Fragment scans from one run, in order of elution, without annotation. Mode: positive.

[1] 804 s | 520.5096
mass/charge,abundance %
228.2490,16
252.2240,5
292.3442,10
310.3141,10
502.5719,100
503.4666,49
504.1048,3

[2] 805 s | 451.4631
mass/charge,abundance %
211.1115,9
229.0753,21
233.8313,10
239.2965,16
240.0484,10
247.2884,10
327.3135,38
337.1320,10
346.1903,12
353.3305,16
367.2242,15
369.3324,23
377.1878,15
381.0135,11
383.2668,9
391.4450,47
393.2696,38
406.4995,11
415.4083,16
420.4269,9
433.4449,100
434.4764,71

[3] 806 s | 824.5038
mass/charge,abundance %
124.9373,3
142.9484,6
305.0013,10
560.5041,3
641.5110,2
644.4395,2
662.3722,2
662.4501,100
663.4539,16
824.5033,91

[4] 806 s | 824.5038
mass/charge,abundance %
304.9235,4
644.5242,5
662.4752,100
663.4540,31
739.5283,2
764.4230,2
765.5000,4
806.5898,4
824.5043,57

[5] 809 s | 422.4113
mass/charge,abundance %
133.0350,9
154.8666,12
164.1730,10
183.1418,10
195.1119,16
197.1454,10
216.1767,21
247.1253,42
279.0628,11
300.2146,11
304.2381,16
310.2020,22
326.2545,27
340.2393,41
341.2336,15
348.3375,14
352.1841,15
364.3483,73
365.2188,15
377.1356,49
387.4424,13
404.4361,100

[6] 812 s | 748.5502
mass/charge,abundance %
183.9896,100
364.3894,2
410.0718,4
476.2779,41
493.0081,4
494.3080,79
504.3450,36
508.3256,3
522.3644,94
523.1000,5
532.3816,2
570.5881,14
571.4554,8
572.5827,14
607.6566,3
620.3437,2
628.4532,2
690.3353,3
730.5378,34
731.6417,52

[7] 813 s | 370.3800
mass/charge,abundance %
93.0123,3
118.1149,3
125.0991,3
143.1439,2
203.1643,5
204.1699,3
213.7709,3
225.8784,6
227.1541,100
259.2867,5
273.2245,2
282.2407,5
287.2596,3
310.3518,27
317.3202,4
325.3908,8
326.4007,2
327.3629,6
328.3818,11
334.2393,4
351.1859,3
352.3353,96

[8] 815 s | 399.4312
mass/charge,abundance %
90.0759,16
120.9086,14
199.0740,31
259.2417,16
299.1618,17
338.3427,47
339.3451,100
355.2171,17
357.6724,18

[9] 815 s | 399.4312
mass/charge,abundance %
87.0468,2
129.1367,6
199.1747,16
253.2273,7
255.1436,21
269.2849,7
273.1149,3
279.0219,3
295.0978,3
299.1504,100
311.3636,3
312.3739,3
314.3607,4
315.1002,3
317.3186,3
325.2406,5
333.3292,18
338.3742,27
355.4161,2
357.3738,3
381.3796,18
382.4546,10

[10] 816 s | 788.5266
mass/charge,abundance %
612.5117,3
726.6743,4
728.7027,4
770.6096,100
771.5978,29

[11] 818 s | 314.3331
mass/charge,abundance %
269.2674,3
314.3360,100

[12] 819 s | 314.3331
mass/charge,abundance %
83.0833,12
84.1145,5
95.1064,5
96.1346,3
124.1379,6
129.0836,2
132.1711,3
146.1058,7
182.1866,7
184.2070,9
239.7370,8
268.2718,53
269.2692,100
269.9010,4
286.3188,17
296.3006,33
297.2369,7

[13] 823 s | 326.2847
mass/charge,abundance %
90.9914,1
127.8702,1
154.0723,1
189.9691,1
221.7672,1
246.7863,1
326.2846,100

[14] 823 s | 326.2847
mass/charge,abundance %
87.9514,45
138.1098,17
175.0974,30
180.1279,58
183.2146,86
186.1850,11
205.2474,17
214.1732,24
224.2605,18
225.0655,16
230.1308,37
251.0703,73
255.2240,40
256.2848,44
258.2293,14
262.2676,14
281.1089,14
290.3210,26
291.3377,29
294.2717,37
296.1681,21
309.3723,100

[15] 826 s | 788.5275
mass/charge,abundance %
183.9783,4
544.5106,2
612.5231,2
632.4418,3
647.7676,2
726.6543,3
728.5883,4
729.6776,4
770.5206,100
771.5721,41

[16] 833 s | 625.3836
mass/charge,abundance %
255.8557,3
295.1628,2
328.2769,2
337.3305,8
338.2327,4
339.2864,16
340.2763,8
341.3402,4
462.9737,6
464.1848,100
540.6698,2
565.4099,2
567.5254,5
606.5589,4
607.5350,12

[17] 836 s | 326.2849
mass/charge,abundance %
148.9354,1
172.8392,1
233.2797,1
247.8140,1
274.0591,1
284.2959,1
286.9268,1
326.2848,100

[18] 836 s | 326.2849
mass/charge,abundance %
88.0976,21
109.1187,5
158.1122,36
166.8646,5
175.0436,11
183.1487,100
209.1811,12
226.2532,20
251.1375,49
253.2220,6
255.2255,14
257.0117,17
258.2634,26
258.9386,12
266.2603,18
268.1327,15
275.3015,11
280.1975,6
281.2674,25
291.2136,16
309.2656,52
314.1277,19

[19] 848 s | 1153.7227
mass/charge,abundance %
463.0997,50
557.5103,100
613.4026,61
697.5860,52
739.5312,54
809.5904,38
865.5745,84
888.1711,50
889.5508,23
900.3356,41
921.6137,44
953.4970,31
976.1136,44
978.8499,24
1009.9445,25
1058.4393,22
1068.7335,53
1069.6973,42
1071.9309,22
1084.4829,37
1093.4922,80
1109.4915,47

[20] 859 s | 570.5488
mass/charge,abundance %
135.0741,18
149.0841,6
151.1411,6
153.1380,4
191.1797,4
209.0484,4
225.2579,71
243.2865,4
272.3080,100
328.3387,20
353.2833,5
371.3316,18
405.4497,4
487.2952,3
496.6950,18
501.3109,12
506.5189,6
509.5061,3
511.6092,14
512.6152,29
552.8127,27
553.4661,55

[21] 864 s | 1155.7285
mass/charge,abundance %
379.3781,47
441.3787,46
605.8576,24
647.4197,55
798.5301,51
817.6562,23
820.5892,39
863.7954,60
879.5035,46
884.7984,24
929.5609,23
936.7681,25
963.4031,45
977.5497,50
995.5944,24
1056.8940,35
1070.6605,51
1095.4598,50
1097.7704,91
1123.8374,41
1127.8981,35
1137.8884,100

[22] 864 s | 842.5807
mass/charge,abundance %
251.1940,8
283.0273,21
438.2455,9
459.2050,9
463.2442,100
481.3915,31
485.1860,21
486.2396,22
487.2787,68
505.3801,28
511.2620,13
657.6463,13
729.5576,10
756.3472,10
757.5778,8
774.3704,9
782.5610,19
783.4831,17
784.6674,10
814.2115,8
824.5641,13
825.5678,47

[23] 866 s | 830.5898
mass/charge,abundance %
227.2499,19
267.2474,20
473.1793,22
505.4697,27
523.9084,22
528.3577,20
560.6268,23
570.5941,41
645.7158,100
646.6193,37
689.7245,23
699.9666,24
743.5880,65
748.4567,30
771.4958,58
772.4701,73
784.3430,26
787.4694,53
800.1010,23
811.9148,72
812.7599,56
813.4133,46

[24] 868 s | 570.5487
mass/charge,abundance %
123.0999,4
125.0972,4
135.1492,12
137.1327,5
149.0688,7
151.1217,6
152.9668,4
163.0910,6
172.2242,5
207.2193,4
225.1585,44
254.1972,19
272.2676,100
328.3841,11
371.3564,9
496.6055,13
510.1143,5
512.5396,13
514.5628,4
528.5154,5
552.4463,12
553.4368,22

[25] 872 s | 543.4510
mass/charge,abundance %
221.1732,2
316.2336,64
317.2556,8
341.3835,3
344.3037,100
345.3224,14
457.1671,2
460.4639,3
461.4217,3
483.0930,3
485.3864,6
498.5546,3
525.4068,13
526.4255,8

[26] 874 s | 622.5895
mass/charge,abundance %
338.3998,2
339.3753,2
503.4238,23
521.4714,100
522.2455,2
604.8015,7
605.7428,4

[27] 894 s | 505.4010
mass/charge,abundance %
160.1651,11
211.0850,16
221.2202,16
227.1201,25
237.1612,18
265.1275,16
306.3145,18
348.2957,16
385.2885,18
420.4552,12
422.3720,14
423.2485,12
431.2514,10
433.7399,15
445.3310,16
447.4061,32
460.3389,19
469.4079,15
473.4355,16
487.3078,73
488.3660,100
497.0611,61

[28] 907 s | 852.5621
mass/charge,abundance %
100.0044,5
128.8539,5
146.9531,5
173.0952,5
184.0739,89
212.7745,6
286.9916,100
303.3010,6
305.0031,6
316.7130,7
336.8357,6
397.2643,6
479.0154,7
479.3845,5
483.7881,6
634.1423,6
765.0273,6
765.4460,27
803.7821,6

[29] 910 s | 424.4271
mass/charge,abundance %
123.1572,4
133.0840,4
149.0961,7
199.1240,4
206.1207,12
240.2374,4
249.0106,6
251.2080,5
281.1865,4
301.2086,52
303.2476,10
322.0922,7
353.2835,3
358.1785,13
360.3283,4
365.2505,5
366.4297,4
368.0824,4
389.2935,15
406.3436,63
407.3502,100
415.1062,5

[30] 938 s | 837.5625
mass/charge,abundance %
425.3906,2
463.3484,2
556.1420,3
582.7964,2
599.4894,2
650.6756,4
651.7304,16
652.6260,100
749.5699,2
755.3519,2
777.6938,5
778.8682,3
807.4172,2
819.0386,3
819.7710,5
820.5363,3

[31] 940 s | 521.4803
mass/charge,abundance %
284.2752,9
312.2910,6
334.3439,7
335.2192,10
343.1009,7
354.3887,13
398.7208,6
419.4853,10
434.3374,14
439.2394,6
446.0170,7
460.3833,11
461.4656,11
463.3818,19
488.4275,6
489.7331,13
493.6043,13
502.7310,50
503.5570,100
504.3108,37
505.3472,5
512.9286,7

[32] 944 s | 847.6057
mass/charge,abundance %
183.8689,16
283.9377,19
285.0535,27
306.7031,19
459.2640,46
506.1745,29
509.3187,100
542.5405,16
587.6772,18
604.6253,15
648.4858,19
662.6656,50
735.6484,25
760.5137,36
764.6650,23
765.6495,30
787.7803,21
789.5767,34
828.6321,25
829.6682,60
839.8986,19
847.6090,94

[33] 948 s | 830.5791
mass/charge,abundance %
184.0888,10
283.1400,8
367.2284,4
570.6011,34
571.5844,11
591.7865,4
623.6417,5
645.5554,17
651.0330,6
685.5511,5
743.5609,100
744.6321,15
745.7066,11
748.6389,5
756.6705,4
770.9457,6
771.6539,17
772.6910,5
785.5104,5
798.4167,5
812.7212,35
820.1517,4

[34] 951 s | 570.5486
mass/charge,abundance %
121.1471,5
123.0738,6
125.1630,3
135.0746,8
137.0585,4
149.0789,7
151.1103,4
153.1179,3
172.1794,3
207.2360,6
225.1569,50
254.2951,20
272.3146,100
283.3461,3
328.3954,8
496.6034,14

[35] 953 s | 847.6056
mass/charge,abundance %
200.1895,13
222.0541,58
283.2115,41
319.1562,18
459.2156,23
461.3896,28
505.2915,11
506.3536,13
509.4184,31
587.6055,15
624.6044,12
635.7093,11
662.5853,23
746.5740,34
751.5485,13
759.5144,11
787.9457,11
788.8712,48
789.6743,100
804.6619,19
828.8685,27
831.0873,17

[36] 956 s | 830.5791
mass/charge,abundance %
184.0917,18
266.0289,12
459.2323,6
474.1593,5
488.5125,7
510.4368,5
518.2141,8
541.4634,6
570.4706,49
571.6963,18
668.3505,8
743.5235,100
744.5605,6
745.4647,5
754.8723,5
771.7089,23
772.6847,29
780.6962,5
787.6903,5
811.6179,22
812.6811,39
813.5599,10

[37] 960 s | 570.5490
mass/charge,abundance %
121.0961,4
123.1077,7
135.0678,14
136.1418,2
137.1238,7
153.1160,4
158.1959,3
163.1620,3
207.2339,5
225.1711,46
254.2992,16
272.2824,100
272.8937,3
299.2423,3
328.3733,12
341.3948,2
342.4258,3
356.3310,2
383.3528,2
496.5312,12
552.6146,2
553.5815,3

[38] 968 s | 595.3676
mass/charge,abundance %
225.2007,18
265.1513,28
310.2411,23
311.3343,100
318.2361,27
328.3352,18
356.3608,47
434.2339,24
457.4006,44
466.5363,28
496.4642,21
507.4459,35
508.5317,41
517.3890,19
525.4502,39
534.4192,22
537.4645,30
560.3874,28
566.5075,27
576.6108,42
577.5452,66
585.9636,33

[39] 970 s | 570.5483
mass/charge,abundance %
123.1268,5
135.0759,12
137.1593,7
149.1050,5
150.1803,3
163.1816,3
172.2164,4
225.1843,50
272.3399,100
341.3821,4
342.3663,4
355.4104,4
370.4219,4
384.4017,5
496.6991,9
514.6234,2
552.0187,2
552.7098,4

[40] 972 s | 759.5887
mass/charge,abundance %
183.9861,16
185.0939,4
281.1358,4
321.3770,3
339.2639,4
345.3369,4
369.2522,6
430.0879,4
433.3229,14
564.5215,11
572.6338,10
574.6431,30
607.4708,3
638.4940,6
642.5320,9
672.2243,3
697.8734,4
699.5387,16
700.6060,52
701.5693,100
709.5696,3
741.5901,15

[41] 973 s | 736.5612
mass/charge,abundance %
184.0512,100
200.0704,8
323.0248,4
339.3429,8
341.1349,4
349.3225,5
359.1696,7
403.4318,5
432.3638,5
459.1846,5
551.5424,21
574.5300,6
593.8104,6
595.5450,83
649.3608,5
677.4175,8
678.5803,59
679.6961,7
704.6805,7
705.6847,5
718.5219,89
719.5602,19

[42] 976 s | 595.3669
mass/charge,abundance %
238.1762,13
273.7562,17
295.3611,15
312.3636,6
320.1142,7
329.2498,33
354.3398,8
370.4027,11
397.3856,8
402.4287,22
448.7426,7
453.5392,6
457.3692,66
474.4642,12
475.7129,17
492.7009,6
534.9957,15
537.4012,10
576.5522,22
577.5698,100
578.5300,8
586.5671,21

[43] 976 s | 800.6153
mass/charge,abundance %
115.8873,5
118.8918,5
142.9482,7
146.9821,37
184.0740,73
256.8072,5
302.9149,6
340.2949,9
423.1908,10
459.2495,8
460.2555,17
461.2576,18
470.2688,18
570.5523,15
595.4756,14
616.5071,8
617.4520,61
649.3386,5
712.4906,84
713.4948,100
714.3225,7
794.9801,6

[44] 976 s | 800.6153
mass/charge,abundance %
184.1094,4
231.0237,14
459.2926,11
460.2712,24
461.2991,19
511.1730,6
569.5986,3
570.6409,16
601.5921,5
617.5327,12
712.5546,100
713.6396,50
724.7636,2
740.6328,11
741.5005,69
781.7425,5
782.6807,4

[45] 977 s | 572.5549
mass/charge,abundance %
121.0904,7
123.0679,7
135.0240,14
136.0236,7
137.0192,9
149.1602,8
150.0747,5
151.1392,6
158.1441,4
159.1519,4
163.0709,5
172.2159,4
225.1837,44
226.1485,36
227.2295,9
254.2576,21
255.2441,19
272.2454,81
273.2561,100
274.3223,20
328.4029,9
329.2593,13

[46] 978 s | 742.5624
mass/charge,abundance %
162.9072,4
184.0218,100
303.2680,3
364.3346,4
403.9937,5
460.2874,3
475.7954,3
494.4260,6
504.4710,3
535.7808,4
559.6614,3
570.5443,25
571.5347,3
601.4542,5
609.8297,4
618.4991,8
655.9185,4
664.5786,6
683.3115,61
684.3431,6
687.1877,3
724.5968,14

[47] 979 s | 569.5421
mass/charge,abundance %
121.1605,5
123.1195,4
125.1202,3
133.1171,3
135.1435,7
137.1206,6
149.0847,6
151.1107,5
157.1984,3
163.0873,4
207.1905,7
225.1938,46
271.2778,100
283.2473,3
327.2996,16
355.3974,2
551.6891,2

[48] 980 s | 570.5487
mass/charge,abundance %
121.1468,4
123.1313,5
125.1353,3
135.0595,13
136.1439,4
137.1546,7
149.1002,7
151.1566,5
153.1441,3
172.2038,4
207.2236,5
225.1808,48
226.1944,19
254.2628,17
255.2815,10
272.2867,100
273.2922,41
328.2925,10
329.3080,6
496.5588,8
497.5843,9
514.5675,3

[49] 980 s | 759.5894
mass/charge,abundance %
184.2292,17
185.1095,29
239.0863,26
265.1056,25
282.0609,11
359.3046,27
399.2091,13
447.4238,22
543.5137,34
565.5956,38
572.5082,22
573.5273,17
621.5921,40
673.0041,17
699.4589,17
700.5296,89
701.5575,72
716.3425,12
723.4657,54
741.5544,36
742.7379,43
759.5933,100

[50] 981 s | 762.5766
mass/charge,abundance %
114.0682,4
123.8853,4
173.1607,3
184.0739,100
195.0031,19
220.2779,3
224.9629,4
244.8393,4
529.1561,3
598.5557,3
611.9086,4
618.0920,4
626.4951,4
668.9174,4

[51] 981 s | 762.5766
mass/charge,abundance %
184.0177,15
195.0786,10
326.3595,4
482.5267,4
496.5189,5
522.6176,9
563.6137,13
568.6743,4
575.5872,10
576.4916,13
577.6564,39
590.6476,3
621.6037,33
656.8783,6
658.0213,4
702.5023,5
703.6195,9
704.5907,100
707.2352,3
718.8129,6
719.6020,7
744.4182,11

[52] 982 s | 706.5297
mass/charge,abundance %
184.0738,100
185.0774,29
186.0782,13

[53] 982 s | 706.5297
mass/charge,abundance %
184.0157,100
185.0087,27
186.0020,12

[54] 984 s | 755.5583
mass/charge,abundance %
95.0862,2
184.0736,100
185.0770,13
192.0049,2
225.2220,5
272.2975,5
346.3357,2
359.3314,2
570.5480,44

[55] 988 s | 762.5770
mass/charge,abundance %
94.9911,3
111.9941,3
159.9844,3
161.8174,3
184.0740,100
224.7926,3
238.8194,3
242.7926,3
258.0475,3
267.8302,3
356.3368,3
357.0463,3
444.7407,3
497.0085,3
606.5864,3
621.4876,5
660.8557,3
686.7145,3
758.6967,5

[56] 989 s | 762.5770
mass/charge,abundance %
184.1330,17
185.0898,2
280.9354,2
335.4155,3
421.2396,2
428.3334,2
476.3533,6
506.3815,2
550.2394,25
563.5566,7
575.4845,3
576.3503,2
577.4940,26
621.4560,100
622.0916,4
641.5692,4
702.4302,3
703.5815,12
704.4883,57
730.5347,3
732.5735,3
744.4459,7

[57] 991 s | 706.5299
mass/charge,abundance %
184.0738,100
185.0774,26
186.0782,11

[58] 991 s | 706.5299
mass/charge,abundance %
184.0552,100
185.0445,29
186.0428,14

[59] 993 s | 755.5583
mass/charge,abundance %
120.9658,3
184.0736,100
185.0773,15
192.0033,7
222.0139,5
225.2211,2
272.2978,4
299.2586,3
359.3295,4
570.5477,40
755.5661,2

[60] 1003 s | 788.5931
mass/charge,abundance %
112.9790,7
146.9822,5
172.1698,6
184.0738,100
188.8392,5
192.2054,6
200.8389,5
276.7175,5
316.7538,5
338.6796,6
476.3153,6
539.5278,6
595.6461,6
617.8859,6
656.3282,5
708.8015,6
728.5094,6
760.1774,5

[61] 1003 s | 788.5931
mass/charge,abundance %
184.0613,18
185.0282,3
476.5098,9
499.3315,3
560.2365,3
589.5513,11
597.6135,4
602.5884,8
603.6468,54
604.6385,2
605.5994,9
647.5851,29
683.6058,3
714.8027,3
728.3293,23
729.5404,12
730.5862,100
745.6768,3
754.6497,3
769.7999,4
770.7641,13
771.6760,16

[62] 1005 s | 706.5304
mass/charge,abundance %
184.0737,100
184.0976,2
185.0774,26
186.0782,12

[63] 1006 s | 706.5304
mass/charge,abundance %
184.0282,100
185.0289,31
186.0260,14
482.4822,2

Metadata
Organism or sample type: Homo sapiens
Instrument: LTQ Orbitrap Velos
Strain: HEK293T
Treatment: viral protein NSP4 plasmid
Material: cells
Time: 48 h
Data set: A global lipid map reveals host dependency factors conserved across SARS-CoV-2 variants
